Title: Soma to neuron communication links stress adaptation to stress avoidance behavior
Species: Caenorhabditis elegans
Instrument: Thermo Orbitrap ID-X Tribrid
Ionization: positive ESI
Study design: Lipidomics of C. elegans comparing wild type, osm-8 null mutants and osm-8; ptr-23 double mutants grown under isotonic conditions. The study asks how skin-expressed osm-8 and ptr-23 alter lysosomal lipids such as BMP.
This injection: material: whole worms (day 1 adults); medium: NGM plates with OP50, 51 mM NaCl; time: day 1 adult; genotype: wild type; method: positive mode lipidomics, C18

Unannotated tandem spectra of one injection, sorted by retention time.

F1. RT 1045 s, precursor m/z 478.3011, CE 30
59.0602, int 7
68.2069, int 5
88.1119, int 100
125.7939, int 5
336.1229, int 6

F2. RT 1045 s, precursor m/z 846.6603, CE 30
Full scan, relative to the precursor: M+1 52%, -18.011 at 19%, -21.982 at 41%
92.8366, int 44
96.5076, int 53
102.1273, int 63
129.7414, int 47
184.0734, int 100
289.5363, int 49

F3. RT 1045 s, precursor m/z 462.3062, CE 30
50.0717, int 43
57.0699, int 100
59.0600, int 45
71.0855, int 81
88.1117, int 84
97.1006, int 90
102.1276, int 56
111.1164, int 59
325.9885, int 44

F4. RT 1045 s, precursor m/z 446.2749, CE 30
88.1120, int 100
171.8901, int 22
186.9640, int 20
192.0696, int 21

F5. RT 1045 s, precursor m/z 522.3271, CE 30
66.4906, int 46
88.1120, int 100
156.2050, int 67

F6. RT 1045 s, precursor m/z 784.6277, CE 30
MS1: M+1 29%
88.1118, int 100
164.9126, int 12
184.0734, int 41
643.5976, int 21

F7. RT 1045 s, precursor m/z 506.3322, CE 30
71.8580, int 32
75.8275, int 32
88.1119, int 100
159.5526, int 29

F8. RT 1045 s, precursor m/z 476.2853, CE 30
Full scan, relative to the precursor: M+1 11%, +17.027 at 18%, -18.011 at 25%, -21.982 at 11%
59.0603, int 68
88.1118, int 100
107.0050, int 50
139.9180, int 59
331.6782, int 53

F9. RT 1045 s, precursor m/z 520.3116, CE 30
88.1120, int 100
102.1280, int 53
300.8444, int 43
383.2297, int 44

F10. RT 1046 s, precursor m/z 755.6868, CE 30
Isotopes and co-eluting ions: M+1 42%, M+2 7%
165.8384, int 100
168.0735, int 83
192.1245, int 85
207.0497, int 100
472.2490, int 88
495.4433, int 88
676.1583, int 92

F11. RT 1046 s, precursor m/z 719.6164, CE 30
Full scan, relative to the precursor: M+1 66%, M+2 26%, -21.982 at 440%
79.9577, int 5
118.9822, int 2
318.0570, int 2
579.5724, int 2
643.3408, int 2
659.5948, int 3
719.6156, int 100

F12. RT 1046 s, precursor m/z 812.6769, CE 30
88.1119, int 62
140.1208, int 16
182.1661, int 16
184.0738, int 66
194.0724, int 19
220.2759, int 17
236.2402, int 21
250.2537, int 100
411.3833, int 31
471.4158, int 19
664.7457, int 19
671.6003, int 74

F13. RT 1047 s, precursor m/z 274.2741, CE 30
56.4621, int 11
165.2922, int 8
193.1224, int 15
196.9142, int 11
274.2735, int 100

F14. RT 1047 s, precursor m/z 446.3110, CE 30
56.4312, int 20
77.7213, int 20
88.1119, int 100
91.1797, int 19
99.3344, int 18
221.4818, int 22
277.6141, int 19
364.7869, int 20

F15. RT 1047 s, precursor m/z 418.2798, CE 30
59.0602, int 51
88.1123, int 100
99.0434, int 49
114.8861, int 33
115.8608, int 32

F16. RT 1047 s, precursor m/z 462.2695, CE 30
52.9200, int 31
59.0603, int 55
69.0697, int 68
71.0853, int 60
83.0855, int 60
88.1120, int 80
97.1008, int 100
102.1280, int 70
111.1164, int 73
148.9408, int 29
377.8915, int 32

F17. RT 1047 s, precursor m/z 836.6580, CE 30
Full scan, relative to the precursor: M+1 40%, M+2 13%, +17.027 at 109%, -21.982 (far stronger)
92.9627, int 6
140.0681, int 1
160.1159, int 1
184.0732, int 4
335.7608, int 1
470.3080, int 1
517.0682, int 1
556.7255, int 1
580.3806, int 1
836.6572, int 100

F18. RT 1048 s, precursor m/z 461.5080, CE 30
55.0715, int 37
57.0697, int 51
59.0603, int 100
71.0856, int 31
72.0802, int 31
83.0854, int 38
88.1120, int 63
97.1008, int 97
111.1168, int 32
159.0645, int 33
209.1967, int 30

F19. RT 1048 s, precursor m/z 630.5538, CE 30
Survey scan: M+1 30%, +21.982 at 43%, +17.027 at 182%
109.1009, int 66
126.9332, int 49
202.1687, int 57
285.2210, int 100
376.4550, int 59
630.5482, int 56

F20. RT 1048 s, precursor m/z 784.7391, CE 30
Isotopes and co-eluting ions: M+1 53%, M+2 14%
88.1120, int 100
161.8515, int 2
164.0099, int 2
184.0733, int 10
264.0053, int 2
444.3172, int 2
471.9645, int 2

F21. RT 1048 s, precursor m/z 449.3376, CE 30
59.0602, int 100
88.1120, int 41
96.0645, int 13
362.8369, int 13

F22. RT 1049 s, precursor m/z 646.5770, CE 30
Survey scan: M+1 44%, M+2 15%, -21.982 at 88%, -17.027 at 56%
88.1124, int 25
111.9506, int 26
384.2594, int 27
646.5691, int 100

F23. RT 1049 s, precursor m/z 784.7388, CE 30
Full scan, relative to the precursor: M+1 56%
88.1119, int 100
89.1161, int 8
184.0735, int 17
351.0455, int 4

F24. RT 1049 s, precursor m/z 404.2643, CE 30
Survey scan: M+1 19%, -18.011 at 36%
88.1119, int 100
195.8062, int 23
200.8875, int 22
237.7382, int 23

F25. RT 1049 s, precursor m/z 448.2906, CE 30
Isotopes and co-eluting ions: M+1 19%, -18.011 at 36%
59.0605, int 27
72.5132, int 15
74.2081, int 15
75.8795, int 15
88.1119, int 100
187.7632, int 15
203.4205, int 14

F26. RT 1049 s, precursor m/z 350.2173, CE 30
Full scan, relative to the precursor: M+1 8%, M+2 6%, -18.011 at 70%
64.6427, int 78
79.4420, int 80
140.4058, int 91
185.0323, int 90
321.6989, int 100

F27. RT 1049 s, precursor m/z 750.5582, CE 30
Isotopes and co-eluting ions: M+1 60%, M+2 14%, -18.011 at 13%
88.1120, int 100
218.1514, int 3
443.4861, int 3
566.9222, int 3

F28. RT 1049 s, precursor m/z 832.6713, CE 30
124.9995, int 2
184.0732, int 100
185.0765, int 11

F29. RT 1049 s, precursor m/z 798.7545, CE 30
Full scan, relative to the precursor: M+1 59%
102.1273, int 100
184.0741, int 15
220.8328, int 8
232.7894, int 7
250.2536, int 55
251.2558, int 17
252.2606, int 7
734.5410, int 7
750.9911, int 7

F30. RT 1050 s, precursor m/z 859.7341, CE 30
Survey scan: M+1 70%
123.1170, int 98
149.9861, int 75
184.0734, int 100
328.8969, int 63

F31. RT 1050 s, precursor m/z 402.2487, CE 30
74.0967, int 25
86.8029, int 18
88.1118, int 100
102.1276, int 45
107.3806, int 21
144.5480, int 19
146.3296, int 22

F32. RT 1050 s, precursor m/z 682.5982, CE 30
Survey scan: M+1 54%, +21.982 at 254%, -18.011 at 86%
71.9733, int 81
77.8737, int 69
115.1278, int 71
179.2293, int 86
311.9282, int 70
634.0453, int 100

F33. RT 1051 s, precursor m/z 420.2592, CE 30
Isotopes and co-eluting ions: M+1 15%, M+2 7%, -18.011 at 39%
59.0604, int 76
78.9452, int 65
88.1118, int 100
290.8268, int 57

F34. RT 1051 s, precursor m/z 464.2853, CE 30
53.4379, int 23
68.7210, int 23
74.0966, int 100
77.2529, int 26
83.4206, int 25
88.1121, int 31
90.1096, int 23
184.7510, int 28

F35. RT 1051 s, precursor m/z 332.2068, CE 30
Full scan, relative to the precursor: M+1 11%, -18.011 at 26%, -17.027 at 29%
54.7627, int 64
58.7647, int 50
84.0628, int 53
88.1119, int 100
110.5789, int 61
231.5748, int 51
250.9489, int 58

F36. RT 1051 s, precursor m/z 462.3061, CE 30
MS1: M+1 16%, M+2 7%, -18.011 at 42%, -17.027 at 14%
59.0604, int 41
88.1121, int 100
90.9741, int 29
102.1272, int 47
297.7252, int 32

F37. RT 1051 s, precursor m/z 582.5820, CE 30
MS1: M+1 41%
88.1113, int 89
102.1274, int 86
162.0466, int 93
372.8647, int 89
441.8545, int 100
454.2191, int 92

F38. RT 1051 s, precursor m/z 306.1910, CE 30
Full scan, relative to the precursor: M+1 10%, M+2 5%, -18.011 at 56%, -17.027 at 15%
64.0183, int 89
168.8987, int 100

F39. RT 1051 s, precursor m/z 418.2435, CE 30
54.3955, int 27
72.3488, int 30
88.1118, int 100
100.8844, int 28
101.3002, int 27
143.4752, int 29
253.0166, int 31

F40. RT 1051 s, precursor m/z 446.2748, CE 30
59.0602, int 23
88.1119, int 100
238.8890, int 17
274.9885, int 16

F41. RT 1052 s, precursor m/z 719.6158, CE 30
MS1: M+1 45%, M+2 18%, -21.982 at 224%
79.9578, int 7
225.9513, int 2
422.3374, int 4
596.0351, int 2
719.6155, int 100

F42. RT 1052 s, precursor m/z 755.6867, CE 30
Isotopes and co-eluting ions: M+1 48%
87.9291, int 88
134.2885, int 88
159.6621, int 98
275.4073, int 90
279.0881, int 100

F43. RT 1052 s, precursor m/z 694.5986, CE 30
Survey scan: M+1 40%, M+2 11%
126.4577, int 79
163.8216, int 75
283.6181, int 80
566.5781, int 100

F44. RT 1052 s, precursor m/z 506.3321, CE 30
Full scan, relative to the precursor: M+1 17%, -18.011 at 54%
59.0605, int 21
64.9613, int 16
88.1119, int 100
92.8766, int 15

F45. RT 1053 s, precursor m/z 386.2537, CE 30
50.5793, int 17
51.6098, int 20
62.2895, int 18
88.1117, int 100
91.7329, int 18
102.1276, int 30
109.0644, int 17
173.5642, int 19

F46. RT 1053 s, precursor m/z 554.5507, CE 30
59.0603, int 100
70.7230, int 76
71.4597, int 76
91.2519, int 96
100.6858, int 89

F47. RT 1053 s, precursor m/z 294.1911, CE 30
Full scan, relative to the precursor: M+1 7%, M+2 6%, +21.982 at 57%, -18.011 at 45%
90.4681, int 79
92.2937, int 84
119.0376, int 100
167.1986, int 86

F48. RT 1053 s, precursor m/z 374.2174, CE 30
68.4068, int 24
74.0962, int 38
88.1119, int 100
88.5719, int 25
179.3432, int 27
324.3723, int 31

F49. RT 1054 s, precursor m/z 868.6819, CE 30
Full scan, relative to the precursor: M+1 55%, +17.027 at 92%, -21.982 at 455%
184.0730, int 76
452.1570, int 3
813.3510, int 3
832.0426, int 3
868.6846, int 100

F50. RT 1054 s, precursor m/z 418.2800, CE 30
59.0605, int 53
74.0965, int 45
88.1122, int 100
350.3766, int 33

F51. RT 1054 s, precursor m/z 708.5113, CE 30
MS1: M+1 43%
82.0751, int 11
183.0490, int 9
401.2105, int 10
495.2671, int 95
551.3266, int 100
552.3353, int 16
607.3937, int 87
663.4489, int 33
